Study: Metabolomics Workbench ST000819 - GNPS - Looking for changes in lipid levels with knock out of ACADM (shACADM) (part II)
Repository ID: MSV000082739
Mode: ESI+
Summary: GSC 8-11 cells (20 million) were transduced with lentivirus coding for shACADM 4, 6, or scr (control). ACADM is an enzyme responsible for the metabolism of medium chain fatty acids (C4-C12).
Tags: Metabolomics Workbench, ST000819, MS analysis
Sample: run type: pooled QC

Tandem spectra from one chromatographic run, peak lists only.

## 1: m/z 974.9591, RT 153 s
{581.243, 13%} / {637.304, 100%} / {638.308, 10%} / {639.308, 7%} / {640.312, 4%} /
{654.330, 21%} / {659.287, 66%} / {966.444, 5%} / {974.958, 77%}

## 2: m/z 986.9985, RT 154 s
{581.245, 14%} / {582.233, 5%} / {637.303, 97%} / {638.307, 47%} / {654.336, 23%} /
{655.324, 12%} / {659.272, 4%} / {659.302, 4%} / {660.302, 5%} / {661.296, 4%} /
{675.273, 6%} / {676.241, 4%} / {676.269, 4%} / {677.268, 12%} / {682.360, 100%} /
{683.370, 47%} / {684.375, 5%} / {986.997, 64%}

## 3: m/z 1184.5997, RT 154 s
{397.201, 6%} / {531.273, 100%} / {548.299, 15%} / {637.307, 4%} / {1184.596, 43%}

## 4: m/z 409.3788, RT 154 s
{89.061, 16%} / {90.065, 4%} / {133.086, 17%} / {134.090, 7%} / {151.097, 6%} /
{177.113, 6%} / {195.124, 97%} / {196.126, 52%} / {392.348, 100%} / {409.373, 92%}

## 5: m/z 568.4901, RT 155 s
{265.226, 3%} / {279.236, 3%} / {327.198, 3%} / {377.336, 5%} / {379.355, 4%} /
{401.344, 4%} / {487.451, 7%} / {497.433, 12%} / {508.374, 10%} / {515.438, 8%} /
{515.452, 23%} / {533.300, 3%} / {533.458, 100%} / {551.467, 48%} / {568.495, 6%}

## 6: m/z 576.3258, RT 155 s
{119.086, 31%} / {133.066, 7%} / {184.075, 4%} / {263.129, 10%} / {307.116, 4%} /
{397.202, 13%} / {404.361, 5%} / {411.182, 5%} / {462.367, 8%} / {531.276, 100%} /
{540.447, 5%} / {558.459, 27%} / {576.332, 86%}

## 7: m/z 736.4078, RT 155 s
{83.088, 1%} / {100.113, 10%} / {637.302, 1%} / {736.410, 100%}

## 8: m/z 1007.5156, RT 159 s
{88.113, 3%} / {369.298, 19%} / {370.301, 15%} / {371.303, 7%} / {581.240, 9%} /
{637.303, 100%} / {638.309, 7%} / {654.333, 22%} / {659.292, 4%} / {724.411, 68%} /
{737.281, 3%} / {947.512, 14%} / {1007.527, 30%}

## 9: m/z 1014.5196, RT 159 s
{376.326, 8%} / {581.253, 13%} / {637.307, 100%} / {638.308, 37%} / {639.319, 11%} /
{654.332, 23%} / {659.291, 13%} / {660.294, 19%} / {736.413, 39%} / {736.440, 13%} /
{737.390, 10%} / {737.420, 41%} / {738.426, 55%} / {894.253, 14%} / {974.941, 13%} /
{975.937, 30%} / {984.460, 7%} / {1014.518, 64%}

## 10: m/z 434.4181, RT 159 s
{88.113, 100%} / {305.119, 4%} / {381.323, 9%} / {399.320, 17%} / {416.221, 7%} /
{417.223, 10%} / {417.348, 5%} / {434.420, 74%}

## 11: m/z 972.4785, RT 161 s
{335.127, 5%} / {336.125, 3%} / {581.245, 11%} / {637.305, 100%} / {654.329, 35%} /
{972.479, 48%}

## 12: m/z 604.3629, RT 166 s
{74.099, 17%} / {119.086, 3%} / {133.066, 1%} / {263.120, 2%} / {275.234, 1%} /
{307.116, 2%} / {323.257, 2%} / {323.276, 3%} / {324.276, 5%} / {397.191, 2%} /
{411.189, 2%} / {531.275, 13%} / {544.384, 1%} / {586.527, 3%} / {587.292, 1%} /
{587.346, 3%} / {587.461, 4%} / {604.366, 100%}

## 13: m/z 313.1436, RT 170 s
{59.064, 9%} / {81.073, 3%} / {91.056, 90%} / {149.023, 100%} / {201.167, 3%} /
{205.085, 35%} / {212.103, 4%} / {253.222, 4%} / {277.213, 14%} / {278.216, 9%} /
{295.227, 10%} / {296.230, 20%} / {296.262, 5%} / {313.144, 67%}

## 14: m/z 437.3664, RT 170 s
{88.112, 10%} / {155.115, 10%} / {210.177, 42%} / {252.047, 12%} / {255.108, 12%} /
{256.958, 39%} / {307.111, 14%} / {308.109, 18%} / {336.171, 19%} / {363.286, 10%} /
{377.058, 20%} / {377.191, 15%} / {401.333, 52%} / {402.340, 100%} / {405.338, 10%} /
{419.352, 32%} / {420.261, 59%} / {420.357, 83%}

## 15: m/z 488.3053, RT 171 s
{176.993, 4%} / {427.256, 6%} / {445.269, 51%} / {453.356, 4%} / {471.316, 2%} /
{488.310, 100%}

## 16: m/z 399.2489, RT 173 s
{57.072, 3%} / {59.064, 6%} / {134.069, 2%} / {143.011, 3%} / {199.075, 20%} /
{256.966, 5%} / {267.157, 4%} / {276.956, 2%} / {279.078, 4%} / {299.163, 29%} /
{338.961, 4%} / {338.973, 10%} / {349.313, 5%} / {353.321, 3%} / {364.337, 6%} /
{381.314, 2%} / {382.345, 6%} / {399.249, 100%}

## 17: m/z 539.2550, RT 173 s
{107.049, 4%} / {117.070, 1%} / {129.069, 1%} / {131.049, 1%} / {131.086, 3%} /
{141.072, 2%} / {144.057, 1%} / {159.080, 27%} / {175.015, 7%} / {184.072, 1%} /
{231.078, 5%} / {253.123, 3%} / {483.197, 10%} / {495.242, 1%} / {504.420, 5%} /
{521.367, 1%} / {522.417, 8%} / {539.256, 100%}

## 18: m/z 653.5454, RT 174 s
{59.064, 6%} / {123.089, 2%} / {132.139, 1%} / {219.176, 1%} / {310.290, 1%} /
{493.295, 1%} / {511.256, 2%} / {580.239, 1%} / {593.312, 5%} / {593.386, 1%} /
{593.405, 1%} / {595.489, 1%} / {636.298, 3%} / {636.314, 2%} / {636.465, 2%} /
{637.317, 1%} / {653.546, 100%}

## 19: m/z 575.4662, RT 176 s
{171.106, 2%} / {271.205, 4%} / {279.112, 3%} / {321.026, 3%} / {335.182, 7%} /
{377.093, 10%} / {425.339, 2%} / {433.154, 57%} / {433.333, 5%} / {445.327, 2%} /
{447.354, 2%} / {461.365, 3%} / {475.383, 2%} / {515.339, 2%} / {539.440, 4%} /
{540.473, 2%} / {557.454, 24%} / {575.464, 100%}

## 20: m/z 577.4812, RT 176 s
{119.086, 19%} / {120.089, 8%} / {235.148, 3%} / {263.130, 5%} / {264.128, 5%} /
{279.232, 3%} / {308.118, 3%} / {391.352, 4%} / {397.206, 4%} / {398.203, 7%} /
{412.183, 7%} / {435.160, 5%} / {523.456, 4%} / {531.273, 7%} / {532.277, 100%} /
{541.454, 4%} / {559.476, 31%} / {577.481, 56%}

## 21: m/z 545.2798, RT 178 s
{165.031, 3%} / {183.042, 13%} / {229.002, 33%} / {379.108, 10%} / {435.170, 100%} /
{545.280, 54%}

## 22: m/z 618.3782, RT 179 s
{88.080, 2%} / {88.113, 32%} / {119.085, 2%} / {161.136, 1%} / {184.067, 1%} /
{263.131, 1%} / {337.236, 2%} / {338.233, 3%} / {397.205, 2%} / {411.166, 1%} /
{435.170, 5%} / {531.276, 11%} / {545.275, 1%} / {573.317, 2%} / {601.525, 2%} /
{618.377, 100%}

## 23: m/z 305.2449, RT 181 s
{84.079, 2%} / {88.111, 1%} / {88.116, 2%} / {98.983, 1%} / {113.060, 7%} /
{114.062, 7%} / {119.086, 1%} / {119.093, 2%} / {135.087, 1%} / {150.139, 3%} /
{157.013, 2%} / {166.126, 2%} / {210.115, 3%} / {246.151, 3%} / {288.145, 12%} /
{288.218, 2%} / {305.243, 100%}

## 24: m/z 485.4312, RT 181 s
{59.064, 3%} / {83.088, 2%} / {100.113, 39%} / {327.179, 3%} / {365.256, 1%} /
{370.365, 1%} / {425.283, 2%} / {432.397, 1%} / {450.359, 4%} / {450.390, 4%} /
{467.359, 2%} / {485.429, 100%}

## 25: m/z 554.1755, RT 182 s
{207.032, 8%} / {223.064, 25%} / {266.999, 12%} / {281.051, 16%} / {297.083, 7%} /
{355.070, 56%} / {371.101, 100%} / {419.184, 3%} / {420.186, 9%} / {519.439, 5%} /
{537.151, 8%} / {554.170, 29%}

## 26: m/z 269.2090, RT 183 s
{57.078, 6%} / {84.043, 8%} / {95.089, 10%} / {107.087, 11%} / {121.103, 6%} /
{141.131, 6%} / {143.159, 12%} / {152.109, 14%} / {209.113, 11%} / {210.122, 15%} /
{226.245, 6%} / {226.254, 17%} / {233.198, 16%} / {251.203, 36%} / {251.225, 14%} /
{252.155, 10%} / {252.188, 12%} / {269.211, 100%}

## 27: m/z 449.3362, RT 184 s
{59.064, 66%} / {88.111, 8%} / {104.994, 11%} / {109.101, 3%} / {315.236, 9%} /
{341.303, 4%} / {367.282, 100%} / {389.260, 35%} / {403.366, 22%} / {405.267, 10%} /
{407.254, 9%} / {414.295, 6%} / {414.332, 6%} / {431.334, 5%} / {431.359, 18%} /
{432.357, 8%}

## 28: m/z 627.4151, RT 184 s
{59.064, 20%} / {88.114, 4%} / {97.074, 4%} / {167.067, 13%} / {168.069, 8%} /
{219.173, 100%} / {433.361, 33%} / {434.373, 90%} / {505.181, 9%} / {567.264, 21%} /
{569.429, 9%} / {574.480, 28%} / {591.318, 9%} / {592.482, 3%} / {610.398, 96%} /
{610.478, 28%}

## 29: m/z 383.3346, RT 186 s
{323.225, 100%} / {383.330, 29%}

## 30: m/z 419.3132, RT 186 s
{59.064, 5%} / {71.093, 4%} / {119.091, 4%} / {127.150, 8%} / {149.023, 35%} /
{251.047, 6%} / {269.242, 3%} / {275.167, 12%} / {293.165, 9%} / {307.106, 9%} /
{309.212, 39%} / {383.243, 11%} / {383.323, 10%} / {401.313, 6%} / {401.349, 18%} /
{402.231, 4%} / {402.294, 7%} / {419.319, 100%}

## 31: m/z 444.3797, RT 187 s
{59.063, 8%} / {309.212, 9%} / {310.212, 25%} / {323.226, 34%} / {324.230, 100%} /
{341.236, 4%} / {342.245, 4%} / {381.377, 6%} / {383.246, 8%} / {384.253, 34%} /
{395.319, 4%} / {409.374, 8%} / {427.377, 5%} / {444.376, 25%}

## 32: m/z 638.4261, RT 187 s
{59.064, 12%} / {294.212, 1%} / {335.183, 1%} / {367.297, 1%} / {509.178, 2%} /
{526.177, 1%} / {565.249, 1%} / {578.345, 2%} / {582.235, 2%} / {582.273, 1%} /
{585.506, 1%} / {593.352, 1%} / {603.434, 1%} / {603.490, 1%} / {621.308, 8%} /
{621.353, 1%} / {621.518, 1%} / {638.427, 100%}

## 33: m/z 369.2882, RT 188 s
{59.063, 1%} / {324.326, 11%} / {352.242, 1%} / {369.289, 100%}

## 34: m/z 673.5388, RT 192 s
{329.243, 100%} / {367.281, 18%} / {389.264, 6%} / {613.499, 9%} / {673.536, 77%}

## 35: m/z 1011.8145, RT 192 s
{309.213, 3%} / {667.516, 87%} / {727.538, 12%} / {951.631, 3%} / {951.694, 3%} /
{951.773, 6%} / {1011.809, 100%}

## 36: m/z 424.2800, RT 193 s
{237.148, 12%} / {239.149, 6%} / {266.151, 3%} / {323.226, 100%} / {364.255, 4%} /
{383.246, 16%} / {383.283, 3%} / {389.347, 3%} / {407.345, 4%} / {424.283, 28%}

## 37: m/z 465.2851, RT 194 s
{323.228, 13%} / {383.241, 4%} / {405.228, 100%}

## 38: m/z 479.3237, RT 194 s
{59.064, 21%} / {88.114, 14%} / {89.117, 3%} / {140.072, 2%} / {176.071, 1%} /
{309.207, 1%} / {309.217, 2%} / {323.234, 2%} / {383.249, 2%} / {413.264, 1%} /
{419.233, 1%} / {429.380, 1%} / {443.367, 6%} / {443.391, 2%} / {461.284, 2%} /
{461.381, 6%} / {461.402, 1%} / {479.324, 100%}

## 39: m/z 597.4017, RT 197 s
{165.091, 14%} / {219.175, 100%} / {281.248, 6%} / {317.269, 4%} / {319.225, 8%} /
{429.376, 8%} / {544.479, 7%} / {562.491, 33%} / {579.494, 4%} / {580.376, 8%} /
{580.502, 16%}

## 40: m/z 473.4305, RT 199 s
{59.064, 64%} / {88.078, 9%} / {88.114, 100%} / {301.140, 9%} / {353.233, 6%} /
{413.223, 4%} / {413.266, 75%} / {414.271, 11%} / {415.265, 5%} / {424.351, 5%} /
{438.358, 3%} / {438.401, 6%} / {455.354, 9%} / {456.268, 7%} / {456.388, 4%} /
{471.904, 3%}

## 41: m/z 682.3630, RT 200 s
{59.064, 3%} / {353.187, 2%} / {531.277, 1%} / {581.279, 4%} / {637.343, 28%} /
{665.345, 4%} / {682.368, 100%}

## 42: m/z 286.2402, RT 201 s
{57.071, 5%} / {59.063, 11%} / {71.088, 5%} / {88.115, 6%} / {95.087, 7%} /
{141.125, 7%} / {147.116, 5%} / {149.130, 5%} / {155.141, 8%} / {161.131, 4%} /
{215.179, 8%} / {233.191, 14%} / {251.162, 4%} / {251.202, 70%} / {269.181, 5%} /
{269.211, 100%} / {269.248, 8%} / {286.239, 43%}

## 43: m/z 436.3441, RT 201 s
{71.088, 4%} / {127.146, 2%} / {149.023, 40%} / {167.033, 10%} / {261.147, 5%} /
{279.161, 8%} / {391.280, 61%} / {401.338, 4%} / {418.359, 4%} / {419.310, 3%} /
{419.333, 4%} / {419.377, 2%} / {436.342, 100%}

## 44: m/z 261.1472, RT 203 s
{98.977, 100%} / {99.979, 23%} / {116.989, 13%} / {140.005, 40%} / {141.007, 15%} /
{158.997, 21%} / {159.035, 37%} / {159.970, 7%} / {160.001, 16%} / {160.044, 6%} /
{201.030, 15%} / {201.059, 17%} / {219.056, 9%} / {220.061, 17%} / {220.087, 11%} /
{226.167, 7%} / {226.178, 11%} / {244.193, 11%}

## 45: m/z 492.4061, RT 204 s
{59.063, 4%} / {100.115, 5%} / {101.111, 7%} / {102.129, 100%} / {113.139, 4%} /
{149.026, 3%} / {251.049, 9%} / {307.099, 5%} / {307.113, 15%} / {363.171, 42%} /
{399.057, 3%} / {411.317, 4%} / {419.233, 33%} / {429.367, 7%} / {432.389, 3%} /
{475.297, 76%} / {475.388, 4%} / {492.405, 84%}

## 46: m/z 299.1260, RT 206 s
{57.071, 7%} / {59.062, 8%} / {71.089, 6%} / {96.955, 11%} / {114.056, 5%} /
{130.938, 83%} / {142.087, 5%} / {153.007, 8%} / {156.102, 13%} / {187.002, 100%} /
{187.078, 6%} / {243.062, 43%} / {263.193, 7%} / {263.228, 15%} / {281.208, 5%} /
{281.248, 31%} / {282.277, 5%} / {299.127, 80%}

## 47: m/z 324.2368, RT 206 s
{69.073, 3%} / {81.072, 1%} / {83.086, 1%} / {109.101, 1%} / {112.076, 23%} /
{123.119, 5%} / {146.063, 13%} / {179.178, 1%} / {186.094, 1%} / {223.108, 1%} /
{264.270, 2%} / {279.093, 2%} / {282.166, 2%} / {289.175, 1%} / {289.206, 1%} /
{294.282, 1%} / {307.198, 1%} / {324.236, 100%}

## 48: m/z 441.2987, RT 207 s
{59.062, 2%} / {59.069, 1%} / {88.116, 3%} / {172.943, 3%} / {184.075, 6%} /
{201.162, 3%} / {214.962, 5%} / {238.077, 4%} / {275.006, 3%} / {323.219, 2%} /
{383.313, 20%} / {406.362, 4%} / {406.380, 6%} / {423.366, 6%} / {423.389, 4%} /
{424.381, 7%} / {424.397, 4%} / {441.302, 100%}

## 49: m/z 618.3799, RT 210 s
{59.063, 1%} / {88.079, 1%} / {88.113, 21%} / {119.088, 1%} / {411.196, 1%} /
{441.314, 2%} / {455.336, 1%} / {531.277, 2%} / {601.484, 1%} / {601.541, 3%} /
{618.377, 100%}

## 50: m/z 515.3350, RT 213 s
{59.065, 3%} / {125.109, 4%} / {318.324, 8%} / {336.333, 10%} / {354.359, 3%} /
{414.268, 3%} / {418.374, 4%} / {433.342, 4%} / {453.329, 9%} / {453.345, 3%} /
{455.325, 5%} / {462.359, 3%} / {471.342, 30%} / {479.260, 4%} / {480.379, 2%} /
{480.422, 2%} / {497.443, 3%} / {515.329, 100%}

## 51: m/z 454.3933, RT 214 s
{279.232, 3%} / {301.143, 4%} / {401.345, 8%} / {413.266, 100%} / {419.354, 12%} /
{419.385, 3%} / {437.361, 11%}

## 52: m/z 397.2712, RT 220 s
{59.062, 5%} / {88.114, 5%} / {100.114, 6%} / {155.032, 7%} / {173.043, 9%} /
{216.948, 3%} / {256.966, 7%} / {285.147, 2%} / {285.167, 14%} / {323.225, 27%} /
{337.241, 41%} / {337.316, 5%} / {355.223, 5%} / {361.366, 4%} / {379.350, 8%} /
{379.383, 5%} / {380.317, 7%} / {397.272, 100%}

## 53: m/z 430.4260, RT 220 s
{297.279, 3%} / {359.372, 9%} / {377.376, 31%} / {395.389, 100%} / {413.366, 6%} /
{430.424, 18%}

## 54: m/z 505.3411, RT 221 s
{59.064, 16%} / {115.090, 1%} / {133.063, 1%} / {134.068, 1%} / {149.026, 1%} /
{155.034, 1%} / {193.048, 4%} / {237.076, 2%} / {338.219, 1%} / {373.307, 1%} /
{445.246, 1%} / {445.319, 1%} / {445.342, 2%} / {447.383, 1%} / {470.356, 2%} /
{488.353, 1%} / {496.878, 1%} / {505.340, 100%}

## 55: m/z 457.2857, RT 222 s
{59.062, 6%} / {88.115, 5%} / {155.034, 5%} / {173.043, 7%} / {285.168, 8%} /
{289.099, 5%} / {303.228, 4%} / {323.226, 21%} / {337.222, 3%} / {337.243, 15%} /
{341.251, 3%} / {345.169, 14%} / {375.325, 7%} / {397.291, 55%} / {401.224, 36%} /
{423.248, 4%} / {440.378, 2%} / {457.293, 100%}

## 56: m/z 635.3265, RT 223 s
{59.064, 4%} / {163.108, 1%} / {219.170, 3%} / {223.052, 1%} / {250.174, 6%} /
{271.203, 1%} / {279.111, 4%} / {279.123, 1%} / {355.223, 2%} / {417.154, 3%} /
{467.135, 4%} / {523.192, 8%} / {523.210, 2%} / {539.279, 2%} / {543.470, 2%} /
{579.259, 17%} / {618.389, 5%} / {635.325, 100%}

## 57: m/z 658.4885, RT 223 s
{133.065, 1%} / {177.092, 12%} / {177.117, 1%} / {459.281, 2%} / {595.421, 1%} /
{597.430, 1%} / {598.397, 2%} / {598.428, 12%} / {641.385, 4%} / {641.497, 1%} /
{656.189, 1%} / {658.487, 100%}

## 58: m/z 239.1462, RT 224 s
{59.051, 7%} / {59.055, 7%} / {77.040, 7%} / {105.035, 35%} / {113.047, 6%} /
{119.091, 6%} / {127.052, 12%} / {128.069, 5%} / {155.048, 10%} / {163.075, 100%} /
{169.112, 7%} / {179.140, 11%} / {183.099, 4%} / {197.092, 36%} / {197.142, 4%} /
{209.114, 6%} / {221.152, 9%} / {222.166, 6%}

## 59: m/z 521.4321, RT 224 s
{59.065, 100%} / {88.114, 3%} / {89.120, 3%} / {130.155, 21%} / {133.084, 8%} /
{184.076, 30%} / {445.362, 15%} / {468.386, 8%} / {489.389, 16%} / {504.321, 73%}

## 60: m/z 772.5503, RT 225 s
{184.073, 23%} / {754.538, 100%} / {772.545, 86%}
